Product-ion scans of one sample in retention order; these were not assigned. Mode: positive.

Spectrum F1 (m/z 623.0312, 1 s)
Product m/z,I
393.9701,241
413.9751,159
415.9702,131
455.9872,212
475.9965,233
477.9892,366
540.0071,1000
541.0101,130
558.0167,363
623.0331,864

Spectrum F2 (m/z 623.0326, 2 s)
Product m/z,I
331.9540,130
393.9728,244
413.9763,174
415.9724,165
455.9874,182
475.9922,235
477.9896,383
540.0063,1000
558.0152,322
623.0319,829

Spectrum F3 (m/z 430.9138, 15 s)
Product m/z,I
96.9179,192
104.1041,299
112.8938,281
158.9543,170
180.9021,170
214.0069,325
221.0193,1000
260.0284,206
280.0887,428
296.0596,281

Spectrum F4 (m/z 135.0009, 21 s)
Product m/z,I
110.0329,830
112.0428,49
119.0333,1000
120.0208,54
121.0827,28

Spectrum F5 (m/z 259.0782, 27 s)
Product m/z,I
98.9844,89
104.1042,792
105.1047,54
124.9962,984
126.0005,55
142.9453,57
166.0591,89
184.0271,57
184.0712,1000
185.0726,114

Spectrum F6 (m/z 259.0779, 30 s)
Product m/z,I
98.9819,184
104.1047,757
105.1085,79
124.9983,878
126.0631,39
166.0618,44
181.0174,41
184.0722,1000
197.1289,54
199.0215,127

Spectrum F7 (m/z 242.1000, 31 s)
Product m/z,I
109.0377,146
110.0189,223
112.0494,511
126.0618,140
127.0478,1000
149.1091,53
164.0895,51
165.1060,62
168.0685,46
240.0449,52

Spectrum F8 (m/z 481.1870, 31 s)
Product m/z,I
112.0474,122
127.0446,395
163.0019,144
199.0215,766
242.0939,182
245.0982,1000
246.0616,120
246.0956,88
259.0811,230
281.0484,84

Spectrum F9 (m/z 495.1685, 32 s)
Product m/z,I
137.0444,75
159.0289,173
162.9982,122
181.0101,135
199.0205,1000
221.0186,194
258.0519,70
259.0763,711
280.0887,81
281.0612,113

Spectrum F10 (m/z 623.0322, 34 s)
Product m/z,I
331.9505,164
393.9724,227
413.9756,158
415.9742,152
455.9853,222
475.9940,219
477.9869,477
540.0048,1000
558.0154,299
623.0334,927

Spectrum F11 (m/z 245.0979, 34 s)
Product m/z,I
95.0254,46
99.0414,55
109.0428,69
110.0217,196
112.0482,665
113.0321,187
113.0521,88
127.0492,1000
128.0523,128
140.0779,48

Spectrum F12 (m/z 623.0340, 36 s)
Product m/z,I
393.9719,288
413.9759,176
415.9711,141
455.9893,203
475.9909,226
477.9919,352
540.0057,1000
541.0046,127
558.0153,364
623.0280,842

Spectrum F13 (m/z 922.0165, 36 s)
Product m/z,I
104.1053,51
266.0630,41
266.0833,34
275.0796,27
280.0889,82
290.0801,32
321.0303,26
677.9927,36
789.9872,40
922.0142,1000

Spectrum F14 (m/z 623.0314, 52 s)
Product m/z,I
393.9700,241
413.9759,144
415.9712,160
455.9877,205
475.9926,257
477.9902,414
540.0061,1000
541.0090,132
558.0172,336
623.0314,928

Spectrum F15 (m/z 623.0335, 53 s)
Product m/z,I
393.9683,267
413.9785,161
415.9709,144
455.9889,178
475.9955,215
477.9893,378
540.0065,1000
541.0087,159
558.0149,318
623.0327,868

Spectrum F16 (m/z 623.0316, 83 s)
Product m/z,I
331.9539,118
393.9696,243
413.9729,141
415.9721,140
455.9864,196
475.9923,221
477.9878,409
540.0061,1000
558.0172,354
623.0309,895

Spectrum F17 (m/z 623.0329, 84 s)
Product m/z,I
393.9697,212
413.9764,150
415.9713,135
455.9871,187
475.9926,239
477.9880,362
540.0067,1000
541.0099,121
558.0204,303
623.0323,917

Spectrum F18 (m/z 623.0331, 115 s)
Product m/z,I
331.9546,140
393.9693,319
413.9760,185
415.9736,158
455.9883,233
475.9933,233
477.9878,454
540.0046,1000
558.0153,339
623.0325,961

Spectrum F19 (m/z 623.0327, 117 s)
Product m/z,I
331.9548,135
393.9683,232
415.9704,140
455.9862,196
475.9955,204
477.9867,378
540.0063,1000
541.0081,133
558.0170,318
623.0320,847

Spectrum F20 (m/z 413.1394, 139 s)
Product m/z,I
117.0457,82
136.0600,1000
143.1209,87
162.0389,480
164.9205,79
166.0570,87
184.0766,531
265.0672,68
281.0962,773
367.1826,71

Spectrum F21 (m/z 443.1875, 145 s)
Product m/z,I
120.0874,95
146.0562,331
199.0220,224
249.1145,90
249.1458,378
267.0960,72
267.1557,1000
268.1620,159
425.1674,176
443.1843,258

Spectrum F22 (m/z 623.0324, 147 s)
Product m/z,I
393.9705,255
413.9792,136
415.9755,121
455.9875,225
475.9960,244
477.9881,402
540.0078,1000
541.0079,122
558.0175,312
623.0320,746

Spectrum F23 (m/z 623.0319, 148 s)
Product m/z,I
331.9531,120
393.9695,244
413.9727,151
415.9717,141
455.9869,206
475.9901,204
477.9901,412
540.0067,1000
558.0177,345
623.0338,884

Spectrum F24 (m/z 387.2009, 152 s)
Product m/z,I
107.0826,94
119.0832,351
123.1171,69
133.0993,656
134.0988,110
135.1149,302
147.1087,52
175.1484,1000
176.1540,130
193.1561,71

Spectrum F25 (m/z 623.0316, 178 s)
Product m/z,I
331.9543,113
393.9703,279
413.9794,154
415.9729,178
455.9874,186
475.9935,221
477.9899,444
540.0060,1000
558.0180,318
623.0331,995

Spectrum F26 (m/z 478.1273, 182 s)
Product m/z,I
159.0406,68
191.0675,580
192.0714,49
223.0596,47
284.0456,150
299.0703,300
300.0741,55
316.0737,1000
317.0779,141
318.0628,48

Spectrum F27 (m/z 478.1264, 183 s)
Product m/z,I
125.0057,83
159.0392,125
191.0681,704
223.0577,74
284.0473,207
299.0730,429
300.0759,65
316.0734,1000
317.0790,227
318.0702,64

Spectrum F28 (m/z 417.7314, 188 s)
Product m/z,I
129.1006,1000
131.0795,345
159.0777,230
185.1634,841
213.1610,372
217.0906,134
226.1194,506
244.1266,389
248.1617,295
345.1692,189

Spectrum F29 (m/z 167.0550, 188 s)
Product m/z,I
105.0247,326
130.9802,370
133.0120,1000
134.0161,282
149.0338,244
150.9973,446
151.0184,867
152.0269,361
156.9923,342
167.0513,930

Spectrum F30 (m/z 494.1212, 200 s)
Product m/z,I
159.0390,98
161.0517,27
191.0678,1000
192.0699,76
274.0625,69
285.1814,25
300.0419,253
321.1738,28
332.0685,245
333.0763,49

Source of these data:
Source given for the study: animalia
Mass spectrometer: maXis
Preparation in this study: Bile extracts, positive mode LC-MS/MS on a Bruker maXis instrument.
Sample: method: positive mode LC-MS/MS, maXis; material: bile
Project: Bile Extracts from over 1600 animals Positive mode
